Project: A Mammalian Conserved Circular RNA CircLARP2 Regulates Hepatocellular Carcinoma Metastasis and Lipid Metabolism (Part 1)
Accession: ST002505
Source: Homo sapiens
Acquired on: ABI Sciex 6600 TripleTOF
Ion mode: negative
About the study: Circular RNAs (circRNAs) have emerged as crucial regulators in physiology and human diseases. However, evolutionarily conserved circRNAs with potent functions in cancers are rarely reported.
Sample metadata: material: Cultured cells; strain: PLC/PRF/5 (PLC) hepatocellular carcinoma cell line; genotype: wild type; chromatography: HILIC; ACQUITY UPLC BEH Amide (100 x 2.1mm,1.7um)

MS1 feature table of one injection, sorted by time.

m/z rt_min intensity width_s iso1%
240.9294 17.20 9.6e4 9 -
1177.9129 17.21 1.1e5 6 102
1135.9405 17.21 1.0e5 8 73
1109.9252 17.23 5.5e5 8 70
1083.9092 17.25 3.4e5 7 61
875.7382 17.27 9.8e5 5 60
849.7222 17.27 2.4e5 5 61
865.7092 17.27 1.5e5 7 62
230.9564 17.27 1.4e5 52 -
901.7539 17.29 9.6e5 6 64
256.9559 17.29 2.1e5 53 -
1433.0348 17.30 7.8e5 10 51
1459.0506 17.30 6.6e5 10 45
1484.0620 17.30 1.9e5 12 80
891.7251 17.30 1.5e5 10 80
927.7697 17.32 2.9e5 8 62
1191.9286 17.38 3.7e5 6 71
1149.9563 17.38 1.0e5 10 80
446.9076 17.38 9.2e4 13 -
1165.9128 17.39 3.2e5 6 76
238.9322 17.39 1.9e5 15 -
306.9203 17.39 1.7e5 14 -
299.9201 17.39 1.4e5 45 -
323.2216 17.39 1.4e5 31 23
351.2532 17.39 1.3e5 11 -
218.9827 17.39 1.2e5 32 -
1087.8955 17.39 9.9e4 5 75
1233.8998 17.39 9.7e4 5 77
1113.9107 17.39 9.5e4 6 102
226.9667 17.41 2.5e5 56 13
889.7539 17.43 4.4e5 6 61
915.7699 17.43 3.4e5 6 72
933.7594 17.43 2.6e5 5 67
863.7380 17.43 1.5e5 5 50
1132.8721 17.43 1.3e5 6 73
953.7854 17.43 1.2e5 11 -
907.7433 17.43 1.1e5 6 54
959.7743 17.43 1.1e5 5 60
879.7242 17.43 1.0e5 6 59
249.9788 17.46 8.2e5 99 -
362.9424 17.46 1.3e5 16 19
294.9544 17.46 1.2e5 77 16
336.9430 17.46 1.1e5 41 18
979.8012 17.46 1.1e5 9 72
384.9368 17.48 4.7e5 13 7
452.9247 17.48 2.8e5 11 11
242.9442 17.50 1.2e6 87 4
378.9198 17.50 4.2e5 14 -
930.8532 17.50 3.6e5 6 63
956.8689 17.50 2.5e5 6 75
1137.9565 17.50 1.6e5 6 78
264.9353 17.50 1.6e5 15 -
233.9311 17.50 1.5e5 298 -
332.9233 17.50 1.3e5 14 -
1134.8853 17.50 1.0e5 9 61
1111.9408 17.52 3.7e5 7 72
904.8374 17.52 2.0e5 5 59
935.7747 17.52 1.7e5 5 58
919.7572 17.54 1.7e5 11 81
893.7406 17.55 1.6e5 10 -
285.9096 17.55 1.1e5 53 -
877.7537 17.59 4.8e5 6 61
894.7440 17.63 1.1e5 10 -
930.8533 17.64 2.4e5 7 -
955.8012 17.64 2.1e5 8 74
918.8539 17.64 1.7e5 7 59
1125.9567 17.66 6.4e5 8 75
904.8376 17.66 1.3e5 4 67
944.8690 17.66 9.3e4 13 77
917.7860 17.72 2.6e5 8 59
943.8014 17.72 2.1e5 7 69
323.2217 17.74 1.7e5 10 18
299.9202 17.74 1.6e5 12 11
303.9147 17.74 1.1e5 10 -
361.1648 17.74 1.1e5 11 18
351.2532 17.75 1.5e5 10 -
958.8846 17.77 4.1e5 4 67
932.8691 17.77 3.9e5 5 71
420.9082 17.79 1.1e5 27 -
1086.8875 17.79 9.7e4 9 80
931.8011 17.84 1.1e6 7 62
957.8166 17.84 6.3e5 8 68
905.7854 17.86 5.0e5 7 63
983.8328 17.88 1.0e5 8 71
932.8689 17.90 2.5e5 5 70
959.8883 17.90 2.1e5 6 -
209.9272 17.90 1.5e5 187 -
921.7720 17.90 9.9e4 7 79
960.8983 17.92 2.3e5 7 -
887.7746 17.92 1.6e5 5 66
861.7587 17.92 1.2e5 4 65
945.8169 17.95 1.6e5 7 61
971.8326 17.95 1.0e5 8 71
889.7902 17.97 4.7e5 7 61
879.7619 17.97 1.3e5 7 -
915.8056 17.97 9.9e4 7 55
863.7747 17.99 4.0e5 5 55
853.7460 17.99 1.2e5 7 61
880.7655 17.99 1.2e5 7 60
975.8197 18.06 1.3e5 6 82
949.8038 18.08 1.3e5 7 70
959.8326 18.10 4.0e5 6 69
985.8484 18.10 2.8e5 7 70
1011.8642 18.10 9.3e4 7 73
933.8171 18.12 2.1e5 6 56
961.9037 18.12 1.9e5 6 47
377.2745 18.17 2.2e5 136 -
283.2653 18.19 2.4e5 44 -
917.8216 18.19 1.2e5 6 58
891.8063 18.21 1.3e5 6 78
1013.8803 18.26 2.0e5 6 77
987.8640 18.28 1.4e5 6 76
1003.8513 18.28 1.3e5 6 87
977.8355 18.30 9.5e4 7 70
255.2338 18.41 2.1e5 71 20
1041.9116 18.45 1.2e5 6 76
1015.8958 18.49 1.3e5 7 69
333.9396 18.56 1.9e5 8 -
296.8915 18.56 1.8e5 7 -
446.9078 18.56 1.2e5 39 -
510.8839 18.56 1.2e5 7 -
300.9035 18.56 1.2e5 11 -
376.9050 18.56 1.1e5 7 -
368.8912 18.56 1.1e5 12 -
298.8886 18.56 1.1e5 8 -
588.9002 18.56 1.0e5 7 -
323.9107 18.56 9.6e4 7 -
232.9154 18.56 9.3e4 28 -
228.9035 18.56 9.2e4 8 -
401.9272 18.56 9.2e4 8 -
1262.0159 18.63 2.0e5 6 85
1043.9270 18.67 9.5e4 6 81
300.9035 18.76 1.1e5 96 -
323.9108 18.78 1.1e5 9 -
401.9271 18.80 1.3e5 9 -
588.9002 18.80 1.1e5 10 -
351.2533 18.85 2.0e5 51 -
323.2218 18.91 2.0e5 52 -
311.1700 19.31 5.3e5 193 -
325.1858 19.66 5.2e5 194 -
265.1491 19.66 2.5e5 199 -
297.1542 19.66 1.7e5 194 -
243.9538 19.71 9.5e4 133 -
339.2014 19.78 3.5e5 194 -
312.1735 19.98 1.1e5 177 -
393.1736 20.18 9.4e4 149 -
326.1892 20.20 1.2e5 178 -
286.8627 20.24 1.2e5 123 -
361.1650 20.40 1.2e5 196 -
255.9229 20.43 1.1e5 135 -
313.8818 20.53 1.1e5 122 -
230.9006 20.67 1.2e5 134 -
205.8400 20.72 2.1e5 136 -
225.8979 20.76 3.7e5 249 -
239.9500 20.78 1.3e5 245 -
288.8598 20.80 1.2e5 122 -
228.9035 20.85 1.7e5 134 -
227.8949 20.90 1.2e5 253 -
207.8371 20.94 2.1e5 139 -
217.8660 20.94 1.5e5 184 -
215.8689 20.99 2.3e5 199 -
296.8915 21.01 3.5e5 135 -
323.9107 21.03 2.2e5 134 -
357.8794 21.03 1.5e5 104 -
299.9203 21.07 3.9e5 155 -
364.8793 21.07 2.6e5 124 -
240.9295 21.07 2.4e5 148 -
367.9081 21.08 4.8e5 40 -
298.8886 21.08 2.4e5 135 -
350.9470 21.08 9.4e4 68 -
432.8670 21.10 2.3e5 55 -
434.8638 21.10 1.5e5 53 -
459.8869 21.10 1.3e5 75 -
238.9324 21.12 7.5e5 145 5
435.8958 21.12 3.0e5 20 21
366.8762 21.12 1.8e5 122 -
502.8520 21.12 1.4e5 31 -
333.9396 21.14 4.3e5 60 -
376.9049 21.14 3.2e5 38 -
391.8986 21.14 1.6e5 123 -
527.8747 21.14 1.4e5 22 -
425.8671 21.14 1.0e5 78 -
460.8675 21.14 9.6e4 17 -
374.9081 21.16 9.7e5 30 -
469.9160 21.16 2.9e5 21 -
568.8428 21.16 2.7e5 12 -
500.8551 21.16 2.5e5 22 -
265.9518 21.16 2.3e5 143 -
360.9758 21.16 2.2e5 24 -
704.8187 21.16 1.9e5 15 -
322.8946 21.16 1.7e5 132 -
570.8400 21.16 1.6e5 13 -
390.8835 21.16 1.5e5 36 -
401.9273 21.17 4.0e5 23 -
444.8925 21.17 3.1e5 20 -
526.8572 21.17 3.0e5 16 -
458.8704 21.17 2.5e5 17 -
636.8308 21.17 2.3e5 12 -
292.9880 21.17 1.9e5 42 -
772.8057 21.17 1.5e5 19 -
595.8625 21.17 1.4e5 16 -
664.8308 21.17 1.3e5 13 -
510.9668 21.17 1.3e5 15 -
528.8549 21.17 1.2e5 14 -
731.8366 21.17 1.1e5 19 -
706.8156 21.17 1.1e5 10 -
553.8765 21.17 9.5e4 18 -
442.8959 21.19 9.5e5 19 -
510.8837 21.19 9.4e5 18 7
578.8717 21.19 9.3e5 17 8
439.8902 21.19 4.7e5 21 -
662.8330 21.19 3.2e5 17 -
537.9049 21.19 3.2e5 15 -
594.8448 21.19 3.0e5 13 -
605.8912 21.19 2.6e5 15 -
648.8573 21.19 2.5e5 15 -
356.9422 21.19 2.4e5 19 -
424.9296 21.19 2.1e5 18 -
492.9178 21.19 2.0e5 14 -
560.9053 21.19 1.9e5 12 -
496.9514 21.19 1.8e5 22 -
318.9535 21.19 1.4e5 18 -
386.9415 21.19 1.4e5 17 -
503.8840 21.19 1.2e5 15 -
621.8640 21.19 1.2e5 19 -
638.8283 21.19 1.2e5 14 -
840.7944 21.19 1.1e5 25 -
663.8499 21.19 1.1e5 16 -
236.9306 21.19 1.0e5 98 -
774.8052 21.19 9.4e4 10 -
714.8477 21.21 6.9e5 16 18
643.8536 21.21 2.7e5 16 -
798.8090 21.21 2.6e5 15 -
809.8501 21.21 2.0e5 14 -
732.8196 21.21 1.4e5 11 -
578.9549 21.21 1.3e5 13 -
628.8924 21.21 1.2e5 9 -
798.8915 21.21 1.0e5 8 -
826.8617 21.21 9.7e4 12 -
730.8213 21.23 3.1e5 14 -
1012.8033 21.23 2.7e5 12 -
866.7985 21.23 2.4e5 17 30
847.8166 21.23 2.0e5 12 -
782.9173 21.23 1.9e5 8 -
387.1163 21.23 1.4e5 22 -
850.9043 21.23 1.4e5 11 -
690.8840 21.23 1.4e5 11 -
719.8631 21.23 1.3e5 14 -
920.8097 21.23 1.1e5 11 -
768.9023 21.23 1.1e5 14 -
680.8545 21.23 1.0e5 16 -
893.8135 21.23 1.0e5 15 -
863.7906 21.23 1.0e5 11 -
860.8518 21.25 8.9e5 12 16
672.8621 21.25 8.7e5 16 -
646.8598 21.25 7.9e5 17 12
876.8263 21.25 4.6e5 14 30
944.8136 21.25 3.4e5 13 34
996.8282 21.25 3.1e5 12 21
922.8234 21.25 2.4e5 17 39
779.8288 21.25 2.3e5 15 46
673.8772 21.25 2.1e5 15 -
688.8432 21.25 2.0e5 21 55
288.9543 21.25 1.9e5 30 -
986.8004 21.25 1.9e5 15 37
741.8650 21.25 1.9e5 17 -
402.8866 21.25 1.8e5 12 -
632.9267 21.25 1.6e5 16 -
564.9389 21.25 1.6e5 22 -
1002.7740 21.25 1.5e5 13 -
700.9148 21.25 1.5e5 15 -
714.9295 21.25 1.4e5 14 -
611.8643 21.25 1.3e5 20 -
664.8762 21.25 1.3e5 6 -
606.8740 21.25 1.2e5 11 -
407.9007 21.25 1.2e5 29 -
404.8836 21.25 1.2e5 8 -
1148.7787 21.25 1.2e5 12 -
961.8019 21.25 1.1e5 13 -
800.8090 21.25 1.0e5 15 -
795.8038 21.25 1.0e5 20 -
841.8013 21.25 9.9e4 24 -
1132.8025 21.25 9.4e4 9 -
536.8865 21.26 1.1e6 18 -
604.8742 21.26 1.0e6 16 -
468.8989 21.26 9.6e5 19 -
400.9109 21.26 8.2e5 20 7
332.9235 21.26 8.1e5 19 -
740.8499 21.26 7.9e5 15 -
808.8380 21.26 6.5e5 14 -
850.8236 21.26 5.1e5 13 14
264.9355 21.26 4.5e5 31 -
507.8779 21.26 3.5e5 19 -
698.8762 21.26 3.4e5 17 -
575.8653 21.26 3.4e5 14 -
766.8635 21.26 3.2e5 14 20
562.9009 21.26 2.8e5 18 -
711.8416 21.26 2.7e5 15 -
756.8303 21.26 2.3e5 20 46
824.8171 21.26 2.1e5 18 57
762.8531 21.26 2.0e5 14 52
428.9632 21.26 1.8e5 24 -
303.9148 21.26 1.8e5 196 -
646.9425 21.26 1.7e5 13 -
475.8886 21.26 1.7e5 26 -
970.8290 21.26 1.6e5 7 -
622.8966 21.26 1.5e5 13 -
983.7932 21.26 1.4e5 7 -
634.8922 21.26 1.3e5 17 -
915.8045 21.26 1.3e5 15 83
787.8516 21.26 1.3e5 15 -
710.8369 21.26 1.3e5 15 -
1028.7795 21.26 1.3e5 7 -
398.9892 21.26 1.3e5 17 -
1051.7783 21.26 1.2e5 6 -
466.9768 21.26 1.2e5 14 -
596.8427 21.26 1.1e5 19 -
1054.7863 21.26 1.1e5 12 -
616.8477 21.26 1.1e5 17 -
1058.7969 21.26 1.1e5 14 -
263.0137 21.26 1.1e5 28 -
918.8937 21.26 1.0e5 10 -
416.8845 21.26 9.3e4 16 -
782.8357 21.28 6.0e5 15 13
928.8402 21.28 5.1e5 12 22
718.8587 21.28 4.4e5 18 -
918.8117 21.28 3.2e5 14 25
371.9026 21.28 3.2e5 54 -
834.8516 21.28 2.8e5 11 -
494.9137 21.28 2.3e5 15 -
694.8661 21.28 2.2e5 16 -
734.8331 21.28 2.0e5 21 57
844.8073 21.28 1.8e5 16 -
934.7869 21.28 1.7e5 18 53
1080.7888 21.28 1.6e5 11 -
990.8106 21.28 1.4e5 11 -
543.8762 21.28 1.4e5 21 -
426.9252 21.28 1.4e5 16 -
679.8521 21.28 1.4e5 11 -
651.8749 21.28 1.3e5 12 -
846.8111 21.28 1.2e5 13 -
938.7988 21.28 1.2e5 20 75
886.7908 21.28 1.1e5 20 -
848.8186 21.28 1.1e5 18 -
674.8642 21.28 1.1e5 13 -
538.8853 21.28 1.0e5 13 -
630.8886 21.30 3.6e5 18 -
854.8348 21.30 2.8e5 17 31
558.8899 21.30 2.1e5 17 -
1064.8153 21.30 1.8e5 12 -
331.0015 21.30 1.7e5 17 -
830.8405 21.30 1.7e5 13 -
960.7922 21.30 1.6e5 16 -
490.9019 21.30 1.5e5 17 -
902.8407 21.30 1.5e5 11 -
778.8251 21.30 1.3e5 17 -
1070.7628 21.30 1.2e5 13 -
702.8804 21.30 1.2e5 17 -
799.8221 21.30 1.1e5 18 -
980.7840 21.30 1.0e5 16 -
786.8466 21.32 3.7e5 18 -
343.9965 21.32 2.4e5 22 -
892.8055 21.32 2.1e5 16 -
870.8100 21.32 2.0e5 15 -
802.8224 21.32 2.0e5 18 57
566.9048 21.32 1.6e5 19 -
898.8274 21.32 1.2e5 15 -
1006.7852 21.32 1.2e5 9 -
908.7830 21.32 1.1e5 18 62
954.7781 21.32 9.9e4 15 -
705.8258 21.32 9.7e4 25 -
582.8831 21.33 6.5e5 23 -
912.7942 21.33 1.6e5 16 -
976.7696 21.33 1.2e5 19 -
552.8603 21.33 1.0e5 16 -
758.8331 21.33 9.6e4 11 -
1074.7758 21.33 9.3e4 13 -
650.8711 21.35 5.5e5 20 -
626.8778 21.35 2.6e5 15 -
666.8447 21.35 1.9e5 21 -
828.8339 21.35 1.7e5 17 -
896.8207 21.35 1.7e5 13 -
498.9174 21.35 1.6e5 26 -
339.9133 21.35 1.4e5 33 -
642.8496 21.35 1.3e5 19 -
685.8402 21.35 1.2e5 16 -
549.8665 21.35 9.3e4 19 -
362.9425 21.37 2.6e5 40 -
572.8560 21.37 2.2e5 29 -
598.8564 21.37 1.7e5 26 -
682.8306 21.37 1.1e5 34 -
822.8165 21.37 9.7e4 19 -
746.8025 21.37 9.3e4 29 -
514.8953 21.39 7.6e5 33 -
692.8582 21.39 2.0e5 25 -
708.8311 21.39 2.0e5 22 -
776.8190 21.39 2.0e5 20 -
818.8050 21.39 1.1e5 16 -
552.8731 21.39 9.6e4 20 -
964.8106 21.39 9.3e4 18 -
